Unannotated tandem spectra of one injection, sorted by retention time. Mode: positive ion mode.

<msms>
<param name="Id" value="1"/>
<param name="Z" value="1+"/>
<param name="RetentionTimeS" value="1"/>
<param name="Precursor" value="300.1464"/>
<mass_to_charge>71.1048 99.0878 105.9502 124.1556 183.1159 218.0670 225.1556 240.1660 240.9388 253.3171 257.3077 268.3248 269.2372 273.3179 282.3450 283.2438</mass_to_charge>
<RelativeIntensity>8 16 3 9 11 3 13 7 13 10 12 61 8 12 35 100</RelativeIntensity>
</msms>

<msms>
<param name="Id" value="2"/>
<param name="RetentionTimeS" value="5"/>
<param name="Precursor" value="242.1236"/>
<mass_to_charge>83.0821 110.1270 136.1672 169.1648 183.1846 185.2292 207.2381 224.2512</mass_to_charge>
<RelativeIntensity>6 16 4 11 25 7 16 100</RelativeIntensity>
</msms>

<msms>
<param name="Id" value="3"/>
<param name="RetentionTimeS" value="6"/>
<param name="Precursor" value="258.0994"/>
<mass_to_charge>107.0118 149.1395 187.8707 194.8012 223.7478 253.7397 258.0977</mass_to_charge>
<RelativeIntensity>2 2 2 2 2 2 100</RelativeIntensity>
</msms>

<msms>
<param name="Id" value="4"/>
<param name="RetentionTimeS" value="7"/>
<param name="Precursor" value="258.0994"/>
<mass_to_charge>150.1649 157.1910 198.1396 226.1701 241.2609</mass_to_charge>
<RelativeIntensity>100 54 8 31 74</RelativeIntensity>
</msms>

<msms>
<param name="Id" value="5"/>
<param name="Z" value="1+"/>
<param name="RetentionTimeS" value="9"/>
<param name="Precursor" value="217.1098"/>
<mass_to_charge>85.0654 111.0176 124.8887 143.0830 155.0768 157.1385 158.0823 159.0555 161.0812 173.1235 175.9758 189.1026 199.0405</mass_to_charge>
<RelativeIntensity>3 16 12 31 56 3 43 3 5 100 19 10 88</RelativeIntensity>
</msms>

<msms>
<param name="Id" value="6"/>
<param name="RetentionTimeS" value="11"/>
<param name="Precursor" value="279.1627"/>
<mass_to_charge>95.0765 103.0464 117.1119 123.0875 148.9942 163.0876 165.1268 187.1491 205.0677 251.2164 252.1197 261.2881 262.3295</mass_to_charge>
<RelativeIntensity>8 5 2 2 5 3 10 6 100 7 7 33 4</RelativeIntensity>
</msms>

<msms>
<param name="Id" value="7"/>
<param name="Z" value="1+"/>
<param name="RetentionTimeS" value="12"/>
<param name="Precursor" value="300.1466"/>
<mass_to_charge>81.0710 96.0843 98.0050 111.0952 207.1588 213.2070 215.2735 225.2574 226.1505 228.1548 268.3224 282.3130 283.2856</mass_to_charge>
<RelativeIntensity>18 6 14 4 33 21 10 27 35 5 36 98 100</RelativeIntensity>
</msms>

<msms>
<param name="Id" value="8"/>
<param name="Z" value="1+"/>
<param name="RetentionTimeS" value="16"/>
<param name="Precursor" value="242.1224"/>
<mass_to_charge>141.1366 142.1827 152.1324 161.1856 170.1617 182.1392 183.0209 183.9735</mass_to_charge>
<RelativeIntensity>27 78 21 100 97 81 42 28</RelativeIntensity>
</msms>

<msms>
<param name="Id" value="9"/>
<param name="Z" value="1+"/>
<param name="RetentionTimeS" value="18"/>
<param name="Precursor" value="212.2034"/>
<mass_to_charge>126.1528 140.1530 140.9446 166.1357 176.1906 179.1304 180.1704 194.1206</mass_to_charge>
<RelativeIntensity>59 29 52 22 37 100 21 95</RelativeIntensity>
</msms>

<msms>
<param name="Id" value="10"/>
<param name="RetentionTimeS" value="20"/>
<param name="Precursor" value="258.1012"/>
<mass_to_charge>93.9104 94.9691 97.0470 126.9960 136.0594 239.1726 258.0972</mass_to_charge>
<RelativeIntensity>2 2 2 2 2 2 100</RelativeIntensity>
</msms>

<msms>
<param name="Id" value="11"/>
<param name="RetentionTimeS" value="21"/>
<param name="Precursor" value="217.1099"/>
<mass_to_charge>111.0452 155.0710 173.0818 192.7982 217.1079</mass_to_charge>
<RelativeIntensity>8 26 24 3 100</RelativeIntensity>
</msms>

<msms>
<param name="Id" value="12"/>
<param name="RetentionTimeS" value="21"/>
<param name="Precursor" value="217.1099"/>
<mass_to_charge>120.1061 129.0814 155.0191 158.1538 173.1186 175.8982 199.1257</mass_to_charge>
<RelativeIntensity>3 51 45 15 86 5 100</RelativeIntensity>
</msms>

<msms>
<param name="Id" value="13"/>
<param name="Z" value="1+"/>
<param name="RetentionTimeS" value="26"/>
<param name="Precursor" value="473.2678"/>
<mass_to_charge>219.0545 235.1325 267.1917 325.0782 339.2782 341.2290 355.1187 357.1707 357.8355 372.4378 375.2087 381.2954 382.7348 391.2395 399.2607 406.0474 411.1805 413.3164 415.1985 417.4303 455.0295 464.9111</mass_to_charge>
<RelativeIntensity>55 8 46 10 44 10 7 22 34 10 58 7 47 41 12 10 10 27 73 37 100 42</RelativeIntensity>
</msms>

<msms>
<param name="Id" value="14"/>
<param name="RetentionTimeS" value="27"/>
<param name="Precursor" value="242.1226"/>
<mass_to_charge>59.9837 142.1754 156.8385 163.1750 185.0945 198.1284 225.1406</mass_to_charge>
<RelativeIntensity>6 13 2 4 6 3 100</RelativeIntensity>
</msms>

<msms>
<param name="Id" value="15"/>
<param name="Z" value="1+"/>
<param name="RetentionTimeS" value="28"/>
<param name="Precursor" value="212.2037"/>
<mass_to_charge>69.0708 125.0790 136.1461 140.1331 141.1242 166.1579 167.0970 178.1682 195.0110</mass_to_charge>
<RelativeIntensity>13 13 100 50 49 5 36 16 95</RelativeIntensity>
</msms>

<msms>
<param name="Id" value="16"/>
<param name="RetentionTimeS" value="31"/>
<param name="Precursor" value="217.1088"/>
<mass_to_charge>87.0765 133.1721 139.1506 143.0032 155.1643 173.1078 199.1811</mass_to_charge>
<RelativeIntensity>7 4 3 2 100 28 40</RelativeIntensity>
</msms>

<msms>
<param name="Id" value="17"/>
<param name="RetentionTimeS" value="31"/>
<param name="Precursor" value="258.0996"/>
<mass_to_charge>98.0515 108.1027 109.0765 224.2484 258.0974</mass_to_charge>
<RelativeIntensity>2 2 2 2 100</RelativeIntensity>
</msms>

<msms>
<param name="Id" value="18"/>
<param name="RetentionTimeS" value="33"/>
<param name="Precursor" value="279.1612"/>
<mass_to_charge>100.0028 125.0637 149.1790 161.1909 165.2009 167.1617 175.0240 191.2245 196.9395 205.1064 219.0925 221.0034 237.2760 243.3066 261.3202 262.1081</mass_to_charge>
<RelativeIntensity>6 20 34 6 36 14 10 3 6 100 17 10 16 28 44 7</RelativeIntensity>
</msms>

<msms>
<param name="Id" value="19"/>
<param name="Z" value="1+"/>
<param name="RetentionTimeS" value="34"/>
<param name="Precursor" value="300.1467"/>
<mass_to_charge>85.0775 97.0847 106.1346 108.9411 126.0998 137.0537 155.1349 207.2589 222.1750 225.2377 254.1546 257.1601 282.1627 283.1882</mass_to_charge>
<RelativeIntensity>15 51 28 28 13 28 5 7 5 8 13 22 73 100</RelativeIntensity>
</msms>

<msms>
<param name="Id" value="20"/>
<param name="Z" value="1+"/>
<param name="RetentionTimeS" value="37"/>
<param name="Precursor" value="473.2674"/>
<mass_to_charge>255.1104 309.2792 313.1420 331.2215 334.1092 343.1646 353.9139 357.3640 375.0393 388.1517 390.9659 396.9275 399.1345 415.3147 436.8111 455.2524</mass_to_charge>
<RelativeIntensity>35 21 19 33 36 31 27 99 100 99 51 50 69 71 22 93</RelativeIntensity>
</msms>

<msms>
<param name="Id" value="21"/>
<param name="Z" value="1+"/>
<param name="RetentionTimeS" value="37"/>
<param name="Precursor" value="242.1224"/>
<mass_to_charge>194.9144 196.8651 207.1392 224.1658 242.1224</mass_to_charge>
<RelativeIntensity>1 1 2 1 100</RelativeIntensity>
</msms>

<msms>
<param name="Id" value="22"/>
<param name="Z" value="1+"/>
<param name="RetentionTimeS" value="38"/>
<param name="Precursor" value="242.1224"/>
<mass_to_charge>142.1340 157.0171 182.0036 198.0035 207.2387 222.9573 224.2022 225.1164</mass_to_charge>
<RelativeIntensity>17 4 10 11 23 13 100 34</RelativeIntensity>
</msms>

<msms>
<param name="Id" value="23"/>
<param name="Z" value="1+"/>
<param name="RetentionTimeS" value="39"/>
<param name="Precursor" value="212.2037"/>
<mass_to_charge>166.1916 168.0845 179.1987 180.1154 194.0509 195.1989</mass_to_charge>
<RelativeIntensity>30 36 48 16 94 100</RelativeIntensity>
</msms>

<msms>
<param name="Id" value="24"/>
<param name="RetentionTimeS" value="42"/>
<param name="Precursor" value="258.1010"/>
<mass_to_charge>93.8750 153.1849 184.1320 199.2292 210.7856 233.9272 258.0975</mass_to_charge>
<RelativeIntensity>2 2 2 2 2 2 100</RelativeIntensity>
</msms>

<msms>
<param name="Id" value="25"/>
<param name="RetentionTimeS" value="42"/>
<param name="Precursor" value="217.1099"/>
<mass_to_charge>129.1637 147.1174 155.0785 157.9694 159.0406 173.0961 198.1699 199.1746</mass_to_charge>
<RelativeIntensity>3 6 55 8 6 100 4 73</RelativeIntensity>
</msms>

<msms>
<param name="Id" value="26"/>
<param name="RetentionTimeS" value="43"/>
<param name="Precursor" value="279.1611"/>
<mass_to_charge>126.9181 132.9987 141.1602 145.0610 148.0643 149.0269 165.0774 167.0176 180.0027 203.2222 205.1319 221.0254 237.2324 251.2235 261.2322</mass_to_charge>
<RelativeIntensity>5 8 6 11 6 21 4 15 5 9 100 12 15 13 14</RelativeIntensity>
</msms>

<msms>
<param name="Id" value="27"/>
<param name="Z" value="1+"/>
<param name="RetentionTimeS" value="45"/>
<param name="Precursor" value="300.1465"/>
<mass_to_charge>108.0115 131.0194 181.0643 200.2195 214.9870 226.2709 237.2587 238.2296 240.9453 268.3271 283.3064</mass_to_charge>
<RelativeIntensity>22 12 32 36 24 19 20 16 25 70 100</RelativeIntensity>
</msms>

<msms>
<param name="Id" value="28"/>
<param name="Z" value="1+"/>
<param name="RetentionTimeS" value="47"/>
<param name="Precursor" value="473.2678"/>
<mass_to_charge>163.1247 168.9289 197.0370 209.1704 301.0902 311.0961 321.2844 325.2233 328.0894 341.0270 381.0455 388.0790 391.0811 413.1169 415.1795 417.2512 427.2295 428.6778 429.8061 431.3087 441.2287 456.2731</mass_to_charge>
<RelativeIntensity>24 22 27 29 21 33 28 72 39 43 23 52 74 100 94 21 44 26 34 26 35 48</RelativeIntensity>
</msms>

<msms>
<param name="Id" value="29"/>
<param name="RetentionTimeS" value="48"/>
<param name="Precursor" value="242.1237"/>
<mass_to_charge>113.9690 151.0192 152.9225 156.9503 182.1967 195.1851 195.8661 224.1655 238.2132 242.1220</mass_to_charge>
<RelativeIntensity>1 1 1 1 1 1 1 3 1 100</RelativeIntensity>
</msms>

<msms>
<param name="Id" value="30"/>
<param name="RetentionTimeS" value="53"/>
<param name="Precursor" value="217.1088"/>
<mass_to_charge>111.0603 130.0823 155.0357 157.9558 159.1891 161.0728 173.1490 176.0098 199.0825</mass_to_charge>
<RelativeIntensity>29 4 34 20 4 4 100 4 32</RelativeIntensity>
</msms>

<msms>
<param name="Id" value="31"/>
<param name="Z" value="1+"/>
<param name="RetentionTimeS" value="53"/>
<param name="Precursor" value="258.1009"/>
<mass_to_charge>97.9230 125.0587 133.1517 166.1016 184.9619 250.2204 254.1962 258.0974</mass_to_charge>
<RelativeIntensity>2 2 2 2 2 2 3 100</RelativeIntensity>
</msms>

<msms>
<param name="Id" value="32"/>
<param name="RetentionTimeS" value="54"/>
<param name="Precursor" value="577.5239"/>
<mass_to_charge>125.0642 151.0928 165.1683 239.2069 247.3135 257.1606 265.2663 285.2214 303.1653 313.2599 321.2386 343.2416 447.1741 448.7642 450.3170 487.6942 515.2329 517.1516 519.2467 537.8843 559.4237 568.7022</mass_to_charge>
<RelativeIntensity>6 18 7 24 26 6 100 6 8 20 20 7 7 7 9 8 12 17 6 11 25 7</RelativeIntensity>
</msms>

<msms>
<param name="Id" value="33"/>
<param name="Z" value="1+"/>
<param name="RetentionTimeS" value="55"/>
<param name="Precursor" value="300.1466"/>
<mass_to_charge>138.1528 142.1581 153.1290 243.2685 268.2663 269.2893 283.1851</mass_to_charge>
<RelativeIntensity>4 2 9 8 45 20 100</RelativeIntensity>
</msms>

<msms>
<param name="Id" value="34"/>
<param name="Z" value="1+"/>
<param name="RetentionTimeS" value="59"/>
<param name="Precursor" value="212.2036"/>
<mass_to_charge>116.0974 125.0898 126.1163 127.0836 153.1841 154.1412 164.1926 166.1666 184.1842 195.2037</mass_to_charge>
<RelativeIntensity>10 62 74 45 27 35 13 20 24 100</RelativeIntensity>
</msms>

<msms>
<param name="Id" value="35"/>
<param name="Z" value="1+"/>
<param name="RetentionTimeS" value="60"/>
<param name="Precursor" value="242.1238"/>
<mass_to_charge>58.0316 80.9930 136.0004 142.1201 150.0734 167.9183 170.1565 184.1562 196.0697 224.2181 225.2401</mass_to_charge>
<RelativeIntensity>6 6 7 25 2 4 18 7 7 100 43</RelativeIntensity>
</msms>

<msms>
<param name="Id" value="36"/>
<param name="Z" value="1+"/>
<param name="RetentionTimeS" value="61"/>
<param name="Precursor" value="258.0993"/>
<mass_to_charge>108.9400 109.1418 167.8551 171.0390 177.0966 183.8374 187.1350 191.8172 227.2712 258.0976</mass_to_charge>
<RelativeIntensity>2 2 2 2 2 2 2 2 2 100</RelativeIntensity>
</msms>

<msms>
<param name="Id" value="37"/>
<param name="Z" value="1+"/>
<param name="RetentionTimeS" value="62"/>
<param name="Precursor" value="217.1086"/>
<mass_to_charge>111.0864 144.9299 147.1931 155.0612 158.0429 161.1749 173.1500 199.1276</mass_to_charge>
<RelativeIntensity>18 2 7 82 14 6 100 96</RelativeIntensity>
</msms>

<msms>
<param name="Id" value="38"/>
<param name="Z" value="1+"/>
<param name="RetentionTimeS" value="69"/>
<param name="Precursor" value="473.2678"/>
<mass_to_charge>195.0877 255.0875 267.0027 269.2989 301.1755 339.1582 354.8799 357.2725 377.2211 388.2229 388.8769 390.9295 391.9716 408.8660 413.2473 429.0898 455.2393</mass_to_charge>
<RelativeIntensity>8 33 5 20 16 7 39 13 47 19 21 100 36 51 34 43 61</RelativeIntensity>
</msms>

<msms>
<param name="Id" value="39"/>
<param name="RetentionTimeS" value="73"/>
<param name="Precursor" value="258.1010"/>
<mass_to_charge>124.1627 144.9030 161.0497 161.0613 258.0972</mass_to_charge>
<RelativeIntensity>2 2 2 2 100</RelativeIntensity>
</msms>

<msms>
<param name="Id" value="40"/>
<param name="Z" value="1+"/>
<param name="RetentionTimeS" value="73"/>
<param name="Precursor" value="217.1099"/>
<mass_to_charge>111.0404 129.0783 143.1435 147.0451 155.1499 158.0091 161.1898 173.0412 198.1639 199.1523</mass_to_charge>
<RelativeIntensity>26 5 9 23 41 10 11 100 6 79</RelativeIntensity>
</msms>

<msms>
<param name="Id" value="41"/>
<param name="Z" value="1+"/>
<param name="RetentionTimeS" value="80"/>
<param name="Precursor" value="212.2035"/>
<mass_to_charge>86.1029 109.9987 136.0778 150.9008 188.9425 194.1049 195.2190</mass_to_charge>
<RelativeIntensity>100 6 21 25 7 9 35</RelativeIntensity>
</msms>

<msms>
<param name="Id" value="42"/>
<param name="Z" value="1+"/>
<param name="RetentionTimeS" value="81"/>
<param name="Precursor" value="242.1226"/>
<mass_to_charge>97.1209 108.9817 150.0956 182.1395 197.1920 224.2367 225.2566</mass_to_charge>
<RelativeIntensity>6 12 4 6 18 58 100</RelativeIntensity>
</msms>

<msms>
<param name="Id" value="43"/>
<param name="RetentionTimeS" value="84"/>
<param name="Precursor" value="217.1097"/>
<mass_to_charge>129.0811 135.0585 155.1620 158.1081 173.1682 175.2054 189.1130 199.1236</mass_to_charge>
<RelativeIntensity>29 7 100 5 60 10 11 72</RelativeIntensity>
</msms>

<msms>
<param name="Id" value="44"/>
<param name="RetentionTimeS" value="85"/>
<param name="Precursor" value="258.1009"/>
<mass_to_charge>155.9059 157.0967 170.0211 186.8679 214.0969 231.9176 240.7982 258.0974</mass_to_charge>
<RelativeIntensity>2 2 2 2 2 2 2 100</RelativeIntensity>
</msms>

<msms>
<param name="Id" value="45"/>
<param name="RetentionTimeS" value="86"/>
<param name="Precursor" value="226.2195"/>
<mass_to_charge>97.1312 136.1814 138.1727 152.1561 154.1576 155.1678 166.1382 167.1212 173.1051 180.1633 192.1873 193.2001 194.1866 208.2148 209.2008</mass_to_charge>
<RelativeIntensity>8 29 36 9 19 19 39 86 10 14 22 45 6 52 100</RelativeIntensity>
</msms>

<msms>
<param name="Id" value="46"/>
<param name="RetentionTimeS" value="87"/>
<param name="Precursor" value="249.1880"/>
<mass_to_charge>105.1184 109.1252 133.1676 135.1227 161.1454 163.1510 164.8507 176.1884 207.0945 231.2721</mass_to_charge>
<RelativeIntensity>7 4 9 10 57 3 3 100 4 13</RelativeIntensity>
</msms>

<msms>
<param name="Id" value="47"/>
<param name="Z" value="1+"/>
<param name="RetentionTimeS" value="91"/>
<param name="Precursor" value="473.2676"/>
<mass_to_charge>255.2506 317.0379 327.2838 358.3393 371.2062 387.9928 389.1335 391.1370 399.4362 413.0175 415.2052 425.1102 428.9966 439.2568</mass_to_charge>
<RelativeIntensity>52 27 13 9 6 7 11 100 7 11 21 8 41 10</RelativeIntensity>
</msms>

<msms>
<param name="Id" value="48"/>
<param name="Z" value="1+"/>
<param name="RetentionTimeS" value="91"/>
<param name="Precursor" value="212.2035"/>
<mass_to_charge>99.0649 110.0820 127.1424 136.0915 140.0930 141.0841 153.0333 178.1863 180.2174 194.1462</mass_to_charge>
<RelativeIntensity>37 14 79 50 100 19 29 82 47 90</RelativeIntensity>
</msms>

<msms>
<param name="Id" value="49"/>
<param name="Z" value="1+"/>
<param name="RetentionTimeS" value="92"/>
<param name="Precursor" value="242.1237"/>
<mass_to_charge>81.0534 122.1513 142.1609 164.1154 207.1598 224.2104 225.1137</mass_to_charge>
<RelativeIntensity>12 4 12 22 16 60 100</RelativeIntensity>
</msms>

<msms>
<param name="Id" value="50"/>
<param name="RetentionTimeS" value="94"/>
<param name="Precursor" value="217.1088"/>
<mass_to_charge>111.1101 120.9937 125.0585 128.0648 155.1667 157.0466 157.9421 173.0876 199.1794</mass_to_charge>
<RelativeIntensity>3 14 10 17 100 12 9 94 54</RelativeIntensity>
</msms>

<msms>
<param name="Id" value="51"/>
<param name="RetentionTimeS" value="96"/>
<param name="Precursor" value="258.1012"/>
<mass_to_charge>92.0009 94.0226 118.8874 123.9140 258.0974</mass_to_charge>
<RelativeIntensity>2 2 2 2 100</RelativeIntensity>
</msms>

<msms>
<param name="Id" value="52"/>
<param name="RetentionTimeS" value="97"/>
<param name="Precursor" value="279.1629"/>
<mass_to_charge>123.0610 135.0429 149.1404 155.0969 167.1067 205.0905 219.0769 243.2573 261.2597</mass_to_charge>
<RelativeIntensity>6 13 9 11 8 100 3 26 45</RelativeIntensity>
</msms>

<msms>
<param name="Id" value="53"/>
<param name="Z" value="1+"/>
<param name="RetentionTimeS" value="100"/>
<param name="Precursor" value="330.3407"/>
<mass_to_charge>90.0450 95.0511 105.8578 120.9924 126.1313 129.0402 157.9254 186.9075 227.8487 238.7371 243.7529 247.8310 264.9409 302.1342 323.9749 330.3384</mass_to_charge>
<RelativeIntensity>1 1 1 1 1 1 1 1 1 1 1 1 1 1 1 100</RelativeIntensity>
</msms>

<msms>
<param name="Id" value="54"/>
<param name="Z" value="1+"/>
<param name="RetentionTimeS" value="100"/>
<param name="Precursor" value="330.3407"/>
<mass_to_charge>77.0641 102.9635 170.1863 183.0933 186.9457 213.2538 238.2301 244.9815 248.2186 249.2108 254.0287 272.1203 273.0406 281.1484</mass_to_charge>
<RelativeIntensity>4 11 9 15 10 20 100 17 19 35 60 10 18 5</RelativeIntensity>
</msms>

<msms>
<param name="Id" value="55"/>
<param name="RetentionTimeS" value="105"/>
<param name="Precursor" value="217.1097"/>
<mass_to_charge>89.1239 123.1111 143.1828 147.0688 155.1158 173.1651 199.1147</mass_to_charge>
<RelativeIntensity>3 10 5 21 97 100 65</RelativeIntensity>
</msms>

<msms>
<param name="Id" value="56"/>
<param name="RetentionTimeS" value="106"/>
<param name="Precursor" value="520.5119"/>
<mass_to_charge>256.2793 264.2607 280.3437 490.3219 502.4614 503.3694</mass_to_charge>
<RelativeIntensity>3 34 9 4 100 28</RelativeIntensity>
</msms>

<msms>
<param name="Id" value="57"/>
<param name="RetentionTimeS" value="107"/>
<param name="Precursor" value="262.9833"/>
<mass_to_charge>105.0298 123.0810 144.9311 163.1445 192.1473 227.2532 235.2661</mass_to_charge>
<RelativeIntensity>100 3 6 9 8 30 20</RelativeIntensity>
</msms>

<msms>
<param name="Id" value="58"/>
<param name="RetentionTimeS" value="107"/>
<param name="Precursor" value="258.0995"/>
<mass_to_charge>100.0199 149.0103 183.1823 191.2141 247.9997 258.0977</mass_to_charge>
<RelativeIntensity>2 2 2 2 2 100</RelativeIntensity>
</msms>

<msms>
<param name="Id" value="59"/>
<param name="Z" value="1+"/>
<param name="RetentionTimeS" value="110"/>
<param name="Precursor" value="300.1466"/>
<mass_to_charge>59.0191 123.0942 143.0233 200.0872 207.1871 225.2403 240.2534 240.9185 264.3082 268.0588 273.2701 282.2476 283.2650</mass_to_charge>
<RelativeIntensity>5 3 9 19 17 25 14 10 7 48 9 100 80</RelativeIntensity>
</msms>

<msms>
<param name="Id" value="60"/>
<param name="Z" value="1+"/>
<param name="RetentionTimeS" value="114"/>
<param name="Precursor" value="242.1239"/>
<mass_to_charge>108.1324 124.0208 142.1234 167.0866 181.1337 195.1767 197.1335 224.1431 225.1876</mass_to_charge>
<RelativeIntensity>3 5 38 11 6 9 7 83 100</RelativeIntensity>
</msms>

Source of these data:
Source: Homo sapiens
Mass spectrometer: LTQ Orbitrap Velos
Preparation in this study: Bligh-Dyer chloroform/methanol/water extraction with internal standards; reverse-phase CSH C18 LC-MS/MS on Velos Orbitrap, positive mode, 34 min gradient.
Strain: HEK293T
Time: 48 h
Material: cells
Treatment: viral protein NSP4 plasmid
Dataset: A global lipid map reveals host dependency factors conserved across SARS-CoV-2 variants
